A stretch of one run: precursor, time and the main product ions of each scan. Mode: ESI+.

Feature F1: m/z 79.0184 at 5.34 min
Mass | relative abundance [%]
53.0404 | 6
61.0113 | 24
61.6047 | 6
62.4314 | 6
63.9984 | 62
70.8844 | 10
70.8880 | 23
79.0218 | 100

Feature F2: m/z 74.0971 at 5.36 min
Mass | relative abundance [%]
56.0502 | 11
57.0342 | 4
57.0706 | 2
74.0970 | 100

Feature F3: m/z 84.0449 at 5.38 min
Mass | relative abundance [%]
56.0502 | 22
84.0448 | 100

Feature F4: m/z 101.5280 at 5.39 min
Mass | relative abundance [%]
56.9655 | 100
70.0131 | 17
79.0183 | 50
88.0235 | 15

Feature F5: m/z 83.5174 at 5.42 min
Mass | relative abundance [%]
56.0502 | 100
70.9050 | 66
75.1082 | 16

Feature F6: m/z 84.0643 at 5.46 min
Mass | relative abundance [%]
56.0502 | 100

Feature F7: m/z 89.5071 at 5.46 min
Mass | relative abundance [%]
61.0291 | 12
72.0450 | 11
72.0813 | 100

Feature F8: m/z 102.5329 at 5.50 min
Mass | relative abundance [%]
56.9655 | 100
70.0131 | 9
79.0184 | 36
88.0235 | 21

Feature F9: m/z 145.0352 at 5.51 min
Mass | relative abundance [%]
78.9976 | 7
97.0079 | 12
121.9662 | 7
122.0193 | 100
145.0350 | 17

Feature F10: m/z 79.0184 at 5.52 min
Mass | relative abundance [%]
57.3609 | 4
61.0113 | 21
63.9983 | 53
71.2725 | 8
75.9581 | 4
79.0217 | 100

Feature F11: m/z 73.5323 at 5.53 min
Mass | relative abundance [%]
56.0502 | 100
57.0342 | 35
57.0706 | 13
58.0547 | 6
60.4945 | 6
66.6037 | 6
68.8634 | 6

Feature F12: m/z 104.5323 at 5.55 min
Mass | relative abundance [%]
58.0658 | 15
60.0815 | 9
60.9583 | 100
72.0097 | 6
81.0148 | 37
90.0200 | 18
97.0079 | 5

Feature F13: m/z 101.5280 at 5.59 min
Mass | relative abundance [%]
56.9655 | 100
70.0131 | 18
79.0183 | 52
88.0235 | 16

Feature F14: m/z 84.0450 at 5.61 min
Mass | relative abundance [%]
56.0502 | 24
84.0448 | 100

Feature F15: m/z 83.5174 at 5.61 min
Mass | relative abundance [%]
56.0503 | 100
65.1422 | 39
66.0630 | 37
69.2713 | 37

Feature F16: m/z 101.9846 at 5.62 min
Mass | relative abundance [%]
56.9655 | 100
70.0131 | 15
79.0184 | 48
88.0235 | 22

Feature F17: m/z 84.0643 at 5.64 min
Mass | relative abundance [%]
56.0502 | 100

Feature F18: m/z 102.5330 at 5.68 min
Mass | relative abundance [%]
56.9655 | 100
70.0131 | 14
79.0183 | 48
88.0236 | 18

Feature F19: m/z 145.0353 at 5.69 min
Mass | relative abundance [%]
60.9872 | 4
78.9975 | 7
97.0079 | 12
121.9663 | 9
122.0193 | 100
145.0352 | 18

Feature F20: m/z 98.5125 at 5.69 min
Mass | relative abundance [%]
56.9655 | 100

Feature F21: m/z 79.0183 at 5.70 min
Mass | relative abundance [%]
51.1621 | 5
55.9566 | 4
61.0113 | 20
63.9984 | 42
71.2721 | 9
79.0217 | 100

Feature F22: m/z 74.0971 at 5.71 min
Mass | relative abundance [%]
56.0502 | 10
57.0342 | 5
57.0706 | 2
74.0969 | 100

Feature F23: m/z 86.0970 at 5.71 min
Mass | relative abundance [%]
58.0658 | 8
69.0339 | 11
69.0704 | 18
74.0423 | 1
86.0968 | 100

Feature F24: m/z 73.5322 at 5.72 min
Mass | relative abundance [%]
52.6892 | 7
55.0550 | 9
56.0501 | 100
57.0343 | 36
57.0705 | 11

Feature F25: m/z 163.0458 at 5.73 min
Mass | relative abundance [%]
80.9456 | 6
84.9601 | 7
105.0338 | 8
116.9665 | 11
122.0188 | 6
138.0342 | 10
139.9819 | 19
140.0297 | 100
163.0457 | 61

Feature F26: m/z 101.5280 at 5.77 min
Mass | relative abundance [%]
56.9655 | 100
70.0131 | 17
79.0183 | 52
88.0235 | 15

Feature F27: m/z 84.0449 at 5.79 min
Mass | relative abundance [%]
56.0502 | 24
84.0448 | 100

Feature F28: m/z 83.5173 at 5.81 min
Mass | relative abundance [%]
56.0501 | 100
61.5738 | 20
62.4549 | 19
71.6352 | 31

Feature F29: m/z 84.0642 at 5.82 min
Mass | relative abundance [%]
56.0502 | 100

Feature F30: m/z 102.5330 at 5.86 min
Mass | relative abundance [%]
56.9655 | 100
70.0132 | 12
79.0183 | 45
88.0233 | 19

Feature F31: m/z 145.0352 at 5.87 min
Mass | relative abundance [%]
60.9871 | 4
62.9297 | 5
78.9975 | 6
97.0079 | 11
121.9662 | 11
122.0193 | 100
145.0351 | 17

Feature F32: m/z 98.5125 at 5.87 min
Mass | relative abundance [%]
56.9655 | 100

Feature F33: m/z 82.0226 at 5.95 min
Mass | relative abundance [%]
56.9655 | 100
60.2183 | 5
67.5105 | 20
76.5158 | 6

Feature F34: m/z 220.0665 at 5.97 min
Mass | relative abundance [%]
53.0393 | 6
56.9655 | 14
95.0494 | 12
105.0337 | 100
106.0371 | 9
163.0275 | 8
179.0009 | 6
197.0121 | 28
215.0222 | 8

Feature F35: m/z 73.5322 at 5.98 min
Mass | relative abundance [%]
56.0502 | 100
56.0583 | 26
57.0342 | 40
57.0704 | 11
62.2324 | 7
71.5921 | 10

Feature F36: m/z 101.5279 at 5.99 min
Mass | relative abundance [%]
56.9655 | 100
70.0131 | 17
79.0183 | 50
88.0235 | 17

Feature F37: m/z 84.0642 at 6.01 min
Mass | relative abundance [%]
56.0502 | 100

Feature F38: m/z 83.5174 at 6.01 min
Mass | relative abundance [%]
50.9416 | 16
54.9798 | 16
56.0501 | 100
73.0437 | 19

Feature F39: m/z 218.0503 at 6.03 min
Mass | relative abundance [%]
56.9655 | 30
73.0473 | 14
75.0266 | 16
91.0578 | 24
93.0370 | 22
105.0337 | 90
177.0231 | 15
186.0288 | 100
195.0340 | 30
197.0121 | 35

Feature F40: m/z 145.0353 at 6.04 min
Mass | relative abundance [%]
62.9297 | 6
78.9976 | 6
97.0079 | 13
104.0088 | 4
121.9662 | 13
122.0193 | 100
145.0351 | 22

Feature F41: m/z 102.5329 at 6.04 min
Mass | relative abundance [%]
56.9655 | 100
70.0131 | 15
79.0184 | 57
88.0235 | 26

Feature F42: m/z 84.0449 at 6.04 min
Mass | relative abundance [%]
56.0502 | 21
84.0448 | 100

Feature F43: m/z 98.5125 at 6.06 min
Mass | relative abundance [%]
56.9655 | 100

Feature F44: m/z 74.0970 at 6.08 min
Mass | relative abundance [%]
56.0502 | 10
57.0341 | 5
57.0705 | 2
74.0969 | 100

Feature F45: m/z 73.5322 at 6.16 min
Mass | relative abundance [%]
56.0502 | 100
56.0582 | 18
57.0341 | 53
57.0706 | 17

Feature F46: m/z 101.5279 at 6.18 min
Mass | relative abundance [%]
56.9655 | 100
59.0610 | 4
70.0131 | 17
79.0183 | 50
88.0235 | 16

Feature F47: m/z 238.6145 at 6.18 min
Mass | relative abundance [%]
56.9655 | 100
153.0564 | 31
162.0619 | 47
172.0826 | 30
181.0879 | 33
187.1116 | 69
204.1041 | 35
213.1090 | 31
218.1008 | 30
227.1066 | 36

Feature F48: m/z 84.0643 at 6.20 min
Mass | relative abundance [%]
56.0502 | 100

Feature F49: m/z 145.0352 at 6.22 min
Mass | relative abundance [%]
62.9297 | 7
78.9976 | 6
97.0079 | 12
104.0088 | 4
121.9663 | 18
122.0193 | 100
145.0352 | 21

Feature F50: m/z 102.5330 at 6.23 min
Mass | relative abundance [%]
56.9655 | 100
70.0131 | 14
79.0184 | 41
88.0236 | 26

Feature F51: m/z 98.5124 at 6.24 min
Mass | relative abundance [%]
56.9655 | 100
70.0658 | 5

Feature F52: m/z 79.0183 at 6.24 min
Mass | relative abundance [%]
61.0113 | 19
61.1364 | 5
63.9984 | 56
69.8657 | 4
71.7324 | 6
79.0217 | 100

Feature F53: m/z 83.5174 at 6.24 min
Mass | relative abundance [%]
54.2866 | 38
56.0502 | 100
75.5474 | 34

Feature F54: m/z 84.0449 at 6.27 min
Mass | relative abundance [%]
56.0502 | 25
84.0448 | 100

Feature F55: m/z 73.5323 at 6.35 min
Mass | relative abundance [%]
56.0502 | 100
57.0342 | 47
57.0454 | 7
57.0706 | 13
61.8230 | 7
70.3924 | 45

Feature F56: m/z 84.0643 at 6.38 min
Mass | relative abundance [%]
56.0502 | 100
67.0548 | 4

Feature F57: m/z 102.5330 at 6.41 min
Mass | relative abundance [%]
56.9655 | 100
70.0133 | 8
79.0184 | 51
88.0237 | 13

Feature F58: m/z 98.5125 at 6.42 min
Mass | relative abundance [%]
56.9655 | 100
70.0657 | 7

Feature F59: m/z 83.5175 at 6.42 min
Mass | relative abundance [%]
56.0502 | 100
62.5858 | 51
71.7310 | 64
71.7344 | 65
77.6880 | 64

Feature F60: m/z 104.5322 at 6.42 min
Mass | relative abundance [%]
58.0659 | 18
60.0814 | 12
60.9584 | 100
72.0094 | 9
81.0147 | 37
90.0199 | 17

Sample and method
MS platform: Q Exactive Plus
Extract: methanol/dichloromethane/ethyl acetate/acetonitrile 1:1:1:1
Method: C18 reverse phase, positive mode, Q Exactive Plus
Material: backyard soil
Setting: city: Limerick
State: PA
Data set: Universtiy of Oklahoma USA soils 2019
